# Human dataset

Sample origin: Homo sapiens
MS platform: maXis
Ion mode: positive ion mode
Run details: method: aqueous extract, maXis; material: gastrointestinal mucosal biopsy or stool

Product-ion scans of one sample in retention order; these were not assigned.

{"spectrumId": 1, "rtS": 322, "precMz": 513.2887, "MZ": [102.065,110.069,120.075,124.077,131.068,133.082,134.088,144.072,146.089,155.095,166.086,168.104,175.094,177.107,178.111,188.098,190.116,199.092,199.120,212.128,221.132,305.153,349.171,391.185,393.196,437.222,481.251,482.251,511.267], "rel": [29,5,5,26,4,100,6,21,17,7,7,5,6,44,4,5,4,5,7,5,7,5,9,5,5,6,8,4,4]}

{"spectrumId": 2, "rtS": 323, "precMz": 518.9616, "MZ": [102.065,124.077,129.098,131.060,133.083,134.086,137.066,144.074,146.090,152.055,155.095,159.095,166.084,168.100,174.069,177.108,178.113,188.096,196.080,221.134,233.065,262.121,265.158,287.139,481.247], "rel": [47,31,5,8,100,9,7,24,17,6,20,9,18,6,7,61,9,10,5,12,8,5,7,6,6]}

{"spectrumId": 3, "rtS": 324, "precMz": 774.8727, "MZ": [110.069,115.084,120.078,129.099,130.061,130.083,132.078,136.072,143.077,147.109,159.087,160.091,170.055,171.108,181.094,186.118,187.081,199.102,209.098,230.140,248.154,258.108,266.117,282.137,329.152,349.197,354.690,355.166,372.192,439.722,446.249,447.251,522.301,550.292,568.268,774.874], "rel": [25,10,29,31,11,7,11,29,9,14,100,12,8,9,11,12,9,6,12,7,23,7,8,5,5,7,5,6,5,6,25,6,6,6,6,31]}

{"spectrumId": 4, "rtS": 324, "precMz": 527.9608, "MZ": [102.064,110.070,117.090,120.077,124.077,131.067,133.082,134.086,136.074,144.073,146.089,155.095,159.090,166.086,168.104,175.090,177.107,178.110,188.096,199.087,199.120,221.133,265.155,287.137,305.148,349.172,350.177,391.187,393.197,437.226,463.235,481.251,525.272,525.934], "rel": [37,5,4,7,35,7,100,10,5,29,16,7,8,9,5,6,78,11,5,5,4,15,5,10,7,5,4,4,11,8,6,9,7,6]}

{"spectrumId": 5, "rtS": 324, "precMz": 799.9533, "MZ": [102.065,110.069,117.088,120.078,124.076,129.099,130.062,131.066,133.082,134.086,136.072,137.073,144.073,157.088,159.087,166.084,168.101,171.107,175.092,177.107,178.112,181.092,188.097,199.105,210.110,221.131,227.097,232.123,243.113,254.137,265.157,276.152,280.137,312.147,525.273,613.323], "rel": [11,19,10,38,12,24,10,9,100,13,45,8,75,8,18,77,8,8,16,99,10,8,36,9,26,27,8,14,8,24,9,10,10,8,10,9]}

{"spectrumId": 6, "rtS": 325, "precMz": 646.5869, "MZ": [102.057,110.074,120.083,129.104,130.088,136.079,147.116,171.116,173.094,181.106,199.111,201.090,209.106,230.154,248.118,248.165,258.113,266.129,269.128,282.149,337.167,337.203,349.213,365.199,379.191,394.190,395.176,408.242,436.237,446.269,447.271,493.260,523.234,594.310,622.304,623.306], "rel": [15,54,58,22,18,100,27,14,13,20,11,16,26,14,14,46,10,31,11,13,15,30,18,25,15,10,10,12,19,54,12,15,13,14,39,13]}

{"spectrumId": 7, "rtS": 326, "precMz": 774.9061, "MZ": [110.073,115.088,120.083,129.105,130.067,130.088,132.083,136.078,143.083,147.115,159.095,160.097,170.063,171.115,181.102,186.126,187.089,209.107,230.135,230.150,248.165,266.129,282.150,349.213,372.209,428.258,439.741,440.247,446.268,447.271,475.261,522.323,550.317,568.297,739.387,774.906], "rel": [21,11,18,23,10,6,10,30,7,12,100,11,5,6,5,12,7,5,5,5,20,5,6,6,5,5,6,5,22,7,5,6,6,5,5,31]}

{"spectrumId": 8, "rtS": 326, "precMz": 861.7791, "MZ": [110.073,120.083,129.104,130.088,136.078,147.115,157.099,171.115,181.109,199.110,209.106,230.153,248.164,266.128,280.147,282.149,337.169,337.203,338.206,349.215,365.198,366.201,408.243,428.257,436.237,437.239,446.268,447.270,493.258,593.337,622.303,680.371,785.734,786.067,786.399,861.779], "rel": [46,23,20,13,9,17,9,8,16,6,23,10,37,10,5,11,10,37,9,9,36,8,15,8,29,6,49,10,6,6,10,6,7,10,8,100]}

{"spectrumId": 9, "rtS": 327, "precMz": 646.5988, "MZ": [102.058,110.075,119.053,120.085,129.107,130.092,136.081,147.118,171.118,173.098,181.109,199.115,201.094,209.111,230.158,248.123,248.169,266.134,282.154,337.173,337.209,349.219,359.205,365.206,379.198,395.182,408.249,428.264,436.244,446.277,447.280,493.269,523.245,594.322,622.316,623.317], "rel": [16,52,10,57,21,16,100,23,15,13,19,12,16,24,16,18,44,26,16,13,25,18,11,23,17,11,15,11,23,55,14,14,14,14,36,11]}

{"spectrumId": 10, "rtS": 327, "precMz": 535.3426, "MZ": [102.071,111.076,117.093,124.085,129.107,131.073,133.090,144.083,146.100,155.106,175.099,177.119,178.123,221.146], "rel": [43,5,6,31,5,8,100,6,14,9,5,36,5,4]}

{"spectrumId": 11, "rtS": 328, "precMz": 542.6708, "MZ": [102.071,110.075,111.074,124.086,133.091,134.092,136.075,144.082,146.099,155.107,159.116,166.096,168.112,175.073,175.100,177.118,178.121,207.060,221.145,237.146,287.152,302.183,305.168,347.178,349.197,375.208,419.235,437.252,438.275,463.268,481.281,523.297,525.310,540.649,540.974], "rel": [46,13,8,27,100,16,9,21,22,11,8,10,8,7,7,52,7,6,15,6,7,6,10,8,6,8,7,11,7,8,17,7,8,8,10]}

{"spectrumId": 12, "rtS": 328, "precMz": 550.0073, "MZ": [102.069,111.074,120.085,124.082,131.074,133.088,134.090,144.080,146.095,155.101,166.092,168.109,175.099,177.114,178.118,199.126,221.142,309.195], "rel": [45,9,7,29,6,100,8,7,20,27,8,4,6,52,5,4,10,4]}

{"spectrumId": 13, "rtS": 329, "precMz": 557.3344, "MZ": [102.069,111.074,117.093,124.083,131.074,133.088,134.093,144.079,146.096,155.101,157.086,166.092,168.110,175.098,177.115,178.116,188.105,190.123,199.095,221.140,283.177,287.152,305.159,349.187,391.198,393.215,437.240,479.252,481.270,525.293], "rel": [45,5,7,35,8,100,7,32,36,21,6,25,8,9,78,5,6,6,5,17,6,7,6,8,5,7,7,7,11,13]}

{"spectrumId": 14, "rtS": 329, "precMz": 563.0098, "MZ": [102.070,124.082,131.069,133.088,137.065,144.079,146.095,152.062,155.102,166.093,168.109,177.115,178.117,188.106,210.119,221.144,232.131,233.070,243.124,265.170,287.155,393.212,481.270,525.294], "rel": [25,20,9,100,4,38,15,8,10,21,5,63,7,18,5,15,5,4,4,6,7,6,7,7]}

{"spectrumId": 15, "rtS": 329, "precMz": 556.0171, "MZ": [102.070,110.072,111.075,115.080,117.093,120.083,124.083,129.106,131.070,133.088,134.090,144.080,146.096,155.101,166.092,168.109,175.098,177.115,178.119,188.104,199.099,221.140,287.151,349.189,393.214,437.239,481.266,525.291], "rel": [35,5,9,5,4,7,30,6,6,100,5,24,18,11,12,9,11,56,9,9,5,18,4,10,12,6,8,7]}

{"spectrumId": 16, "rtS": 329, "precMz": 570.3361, "MZ": [102.069,120.082,124.084,129.104,131.072,133.088,134.091,144.079,146.095,152.061,155.102,159.095,166.092,168.108,175.099,177.114,178.118,188.104,210.119,221.141,232.138,233.073,265.168,309.189,349.190,393.215,419.228,437.242,481.267], "rel": [29,9,30,8,10,100,15,53,32,8,15,8,30,10,11,89,7,17,10,31,7,8,8,7,10,8,8,7,15]}

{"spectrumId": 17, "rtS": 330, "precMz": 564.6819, "MZ": [102.069,111.074,113.060,117.092,124.083,131.071,133.088,134.093,136.065,137.067,144.078,146.095,155.101,159.104,166.091,177.115,178.119,188.106,221.142], "rel": [46,5,5,5,31,5,100,5,5,4,11,11,18,5,8,44,4,5,11]}

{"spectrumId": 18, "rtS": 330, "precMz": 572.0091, "MZ": [102.069,110.074,111.073,117.093,120.081,124.083,131.072,133.088,134.092,144.080,146.095,155.102,166.090,168.110,175.098,177.115,178.119,188.105,190.121,199.127,221.141,243.126,265.169,283.179,331.178,349.190,375.205,393.213,437.241,481.268,525.292,569.315], "rel": [38,5,9,7,4,33,7,100,8,25,28,11,16,10,9,66,5,10,5,5,24,5,6,5,5,8,5,10,9,7,6,5]}

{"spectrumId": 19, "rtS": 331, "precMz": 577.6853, "MZ": [102.070,122.065,124.083,129.104,131.065,133.088,134.092,137.067,144.078,146.096,155.101,159.099,166.093,174.077,175.098,177.115,178.119,188.105,210.119,221.142,243.125,277.094,331.180,419.233,437.245,481.275,569.322], "rel": [18,5,20,7,5,100,7,7,48,13,10,6,25,6,8,61,6,18,7,13,6,5,6,6,7,6,5]}

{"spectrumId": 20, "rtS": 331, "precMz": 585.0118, "MZ": [102.069,124.083,129.102,131.067,133.088,134.093,144.078,146.096,155.101,166.093,168.110,177.115,178.120,188.105,205.019,221.141,254.148,265.166,309.197,419.229,435.218,479.243,481.272], "rel": [26,19,8,8,100,12,53,15,9,28,9,95,9,17,9,21,9,7,8,7,7,7,11]}

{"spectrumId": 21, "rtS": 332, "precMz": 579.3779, "MZ": [102.074,111.078,117.098,120.089,124.087,129.109,131.076,133.093,134.097,144.085,146.103,155.107,157.097,159.109,166.100,168.117,175.106,177.122,188.114,199.103,199.137,210.127,221.151,544.296], "rel": [45,5,6,4,36,6,8,100,10,21,17,21,5,4,11,6,6,51,10,4,5,4,10,4]}

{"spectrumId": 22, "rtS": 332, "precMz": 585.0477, "MZ": [102.074,110.079,124.088,129.108,131.074,133.093,134.096,144.085,146.101,155.107,166.098,168.116,174.086,175.106,177.122,178.124,188.112,199.137,210.126,221.150,254.155,284.154,347.185,349.208,393.233,437.260,481.287,482.292,569.345], "rel": [30,8,43,7,8,100,11,36,24,15,27,15,8,6,74,8,21,8,6,21,7,6,8,8,6,12,6,7,11]}

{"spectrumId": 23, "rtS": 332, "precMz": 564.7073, "MZ": [102.073,120.088,124.089,129.112,131.077,133.094,134.094,136.071,136.098,137.080,138.048,144.084,146.102,155.109,166.098,168.119,175.102,177.121,178.144,196.094,199.105,201.129,221.148,222.154,232.144,233.078,244.157,265.172,270.195,287.160,337.143,356.207,369.181,419.238,482.302,551.335], "rel": [36,9,35,8,9,100,11,9,6,6,4,19,16,12,6,7,5,32,4,6,7,5,10,5,8,4,7,5,5,6,4,5,5,5,5,4]}

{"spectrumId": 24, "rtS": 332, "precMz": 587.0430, "MZ": [102.073,110.078,117.096,124.088,129.111,131.079,133.093,134.096,144.085,146.102,155.107,166.099,175.108,177.122,178.125,188.112,190.131,199.137,209.111,210.125,212.145,221.152,287.164,343.188,349.204,393.231,437.259,481.289,523.306,525.315,569.347,570.350,585.015], "rel": [33,7,5,30,6,5,100,7,27,18,18,12,8,56,6,14,5,6,5,7,4,16,5,5,7,6,8,11,5,8,5,4,8]}

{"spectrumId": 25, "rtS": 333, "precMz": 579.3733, "MZ": [89.063,102.072,110.077,111.077,113.064,115.080,117.097,120.084,124.086,129.107,131.076,133.091,134.098,136.082,144.083,146.100,155.105,157.102,168.118,175.103,177.119,186.129,187.126,188.110,209.113,221.143,265.172,283.182,385.235,435.238,447.256], "rel": [5,53,9,4,5,7,4,7,41,11,9,100,6,11,11,19,17,6,6,6,47,7,4,6,5,9,6,6,4,4,4]}

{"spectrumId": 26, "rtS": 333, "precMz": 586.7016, "MZ": [89.062,102.072,110.076,111.077,117.095,120.087,124.086,129.106,131.075,133.091,134.094,136.079,138.074,144.082,146.099,155.105,157.140,166.096,168.114,177.119,178.125,188.114,199.128,201.132,209.112,213.087,221.146,262.133,265.178,283.158,284.144,343.181,393.229,441.211,525.309,569.337], "rel": [5,33,12,6,6,8,20,12,10,100,7,5,6,28,22,18,7,23,9,42,9,7,7,6,8,7,12,9,6,6,7,12,8,6,6,6]}

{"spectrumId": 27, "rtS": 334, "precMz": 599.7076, "MZ": [102.072,110.073,120.084,122.068,124.085,129.105,131.074,133.091,134.095,144.082,146.101,155.106,166.096,168.111,175.103,177.119,178.123,188.109,219.133,221.147,232.139,243.128,349.193,375.212,391.210,393.225,437.251,479.267,481.280,525.313,569.332], "rel": [35,9,7,7,56,9,7,96,14,48,29,19,17,11,7,100,10,16,6,17,8,6,7,7,6,10,7,8,8,13,6]}

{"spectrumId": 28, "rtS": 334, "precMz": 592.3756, "MZ": [102.072,111.076,115.081,117.095,120.086,124.086,131.076,133.091,134.095,144.082,146.098,155.105,166.096,168.115,175.104,177.119,178.123,199.131,221.145,265.179,277.104,343.179], "rel": [40,6,6,7,4,31,8,100,7,8,26,20,7,9,8,56,8,5,15,4,4,6]}

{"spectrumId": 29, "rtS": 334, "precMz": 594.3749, "MZ": [102.072,110.076,111.076,113.064,117.095,120.084,124.086,129.108,131.076,133.092,134.096,136.081,144.083,146.100,155.106,159.106,166.095,168.114,175.103,177.119,178.123,187.113,188.110,199.135,201.134,204.082,210.126,219.130,221.145,254.153,265.173,343.182,370.184], "rel": [57,8,5,10,8,8,36,6,10,100,9,7,10,22,29,5,10,4,9,63,6,5,8,5,6,4,5,4,12,5,5,5,4]}

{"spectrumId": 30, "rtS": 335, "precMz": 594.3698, "MZ": [102.069,103.070,110.073,111.075,113.065,120.082,124.083,129.105,131.071,133.088,134.091,136.076,144.079,146.096,152.061,155.101,166.092,168.106,175.097,177.114,178.119,219.127,221.140,253.171,265.162], "rel": [45,4,5,5,4,7,30,8,7,100,6,5,8,23,4,16,8,8,10,58,5,5,8,4,5]}

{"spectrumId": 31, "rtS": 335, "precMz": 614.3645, "MZ": [102.070,110.073,111.075,115.089,120.082,124.082,129.104,130.090,131.072,133.088,136.077,144.079,146.096,155.102,159.095,166.091,168.107,175.098,177.115,178.115,188.105,199.127,207.119,210.122,221.143,230.155,235.123,237.128,243.129,254.144,265.170,287.153,437.241,481.267,497.222,611.335], "rel": [23,18,10,10,27,22,24,7,10,100,17,31,23,17,31,23,10,9,60,7,19,6,12,7,18,12,9,7,7,7,10,6,8,7,7,7]}

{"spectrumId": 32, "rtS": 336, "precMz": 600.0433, "MZ": [102.067,110.074,124.083,129.104,133.087,136.078,144.080,146.095,152.110,155.099,159.098,166.092,168.106,175.101,177.115,178.117,183.147,186.091,188.107,190.124,201.128,209.103,210.121,213.109,221.141,222.135,227.110,232.128,254.147,265.168,267.111,349.185,353.123,437.249,482.250,523.280], "rel": [21,11,29,17,100,18,32,40,7,12,13,12,9,8,71,11,7,7,17,7,7,7,8,7,18,7,7,8,8,9,7,7,7,9,9,13]}

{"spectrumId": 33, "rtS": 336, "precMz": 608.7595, "MZ": [102.077,110.082,111.082,113.071,115.089,120.092,124.093,129.114,131.084,133.099,134.103,144.089,146.108,152.076,155.114,159.113,161.132,166.105,168.124,169.156,175.113,177.129,178.132,188.120,199.111,199.143,201.141,213.116,219.142,219.169,221.158,243.171,276.174,514.256], "rel": [44,6,6,5,7,9,30,16,14,100,7,10,28,7,27,7,4,13,4,4,9,60,7,9,4,17,6,4,4,5,7,4,5,4]}

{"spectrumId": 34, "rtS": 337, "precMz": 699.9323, "MZ": [110.082,115.098,120.093,129.114,130.077,132.092,136.088,141.115,143.131,147.127,159.106,160.111,171.129,187.094,187.161,188.091,209.124,212.122,215.159,217.102,226.178,244.131,245.153,248.182,249.185,261.115,265.142,272.203,284.226,300.199,305.208,402.274,403.185,403.277,424.194,630.455], "rel": [31,12,22,61,13,18,61,17,57,28,96,25,30,13,14,17,14,13,15,14,34,18,14,16,25,21,38,14,17,15,25,100,19,14,15,13]}

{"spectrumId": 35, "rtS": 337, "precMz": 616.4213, "MZ": [102.077,110.081,115.094,120.093,124.093,125.097,129.114,130.078,130.103,133.098,136.087,144.092,146.108,155.114,159.106,166.072,166.108,170.079,171.130,175.114,177.129,183.130,190.136,201.104,207.130,209.126,210.135,212.142,221.159,230.171,235.135,291.190,300.196,390.244,437.281,481.306], "rel": [28,21,10,26,20,8,28,10,9,100,23,38,21,28,35,10,33,8,9,18,71,10,9,10,8,12,12,11,20,11,9,8,9,8,10,9]}

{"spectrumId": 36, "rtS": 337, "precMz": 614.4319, "MZ": [102.077,103.065,110.082,113.074,120.091,122.076,124.092,129.115,130.080,131.082,133.074,133.099,136.088,144.089,146.107,149.099,155.110,159.106,166.105,175.110,177.129,178.135,181.113,187.082,188.121,210.141,221.157,237.145,254.165,329.187,349.215,387.218,404.243,437.282,487.311,525.339], "rel": [41,9,15,10,21,11,35,37,14,9,9,100,22,40,29,11,26,20,20,9,71,9,10,10,12,11,13,13,11,14,13,10,9,11,11,10]}

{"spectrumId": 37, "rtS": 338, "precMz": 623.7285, "MZ": [133.089,393.981,478.003,540.023,558.031,622.048], "rel": [6,4,6,16,6,100]}

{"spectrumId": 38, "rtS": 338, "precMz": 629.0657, "MZ": [101.077,102.071,110.075,120.084,124.085,129.107,130.070,131.073,133.090,134.094,136.077,144.082,146.097,147.116,155.102,159.098,166.096,168.111,175.102,177.116,178.119,188.109,190.128,195.081,201.131,210.120,221.143,232.132,265.176,327.134,336.166,365.201,397.222,437.249,481.278,595.347], "rel": [7,30,31,12,24,25,8,11,100,8,14,34,17,8,19,18,42,13,8,66,12,17,9,7,9,15,21,9,9,13,8,8,7,15,8,8]}

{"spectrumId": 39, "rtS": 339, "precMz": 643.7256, "MZ": [102.070,110.076,120.084,124.084,129.108,131.074,133.090,134.093,136.079,141.103,144.080,146.097,155.102,159.104,166.094,177.117,178.123,186.129,188.108,210.118,213.085,221.146,232.135,254.148,255.152,265.176,287.156,331.173,337.206,471.255,481.274,509.327,525.299,569.343], "rel": [12,17,23,26,23,11,100,14,16,11,59,19,14,10,30,63,11,8,28,18,12,22,15,18,8,10,13,11,9,8,10,11,11,13]}

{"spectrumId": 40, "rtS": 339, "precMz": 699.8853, "MZ": [102.058,104.055,110.075,120.083,121.088,129.106,136.080,141.104,143.121,147.116,159.096,171.117,201.129,212.113,212.148,215.144,217.140,221.099,226.159,233.104,245.135,247.115,248.163,249.130,249.168,261.100,265.128,266.133,282.155,293.123,300.161,312.174,337.206,402.246,403.174,470.278], "rel": [26,28,57,76,26,83,91,56,47,48,100,37,56,25,27,67,38,34,55,30,37,34,28,31,32,26,39,30,25,25,29,25,25,69,27,27]}
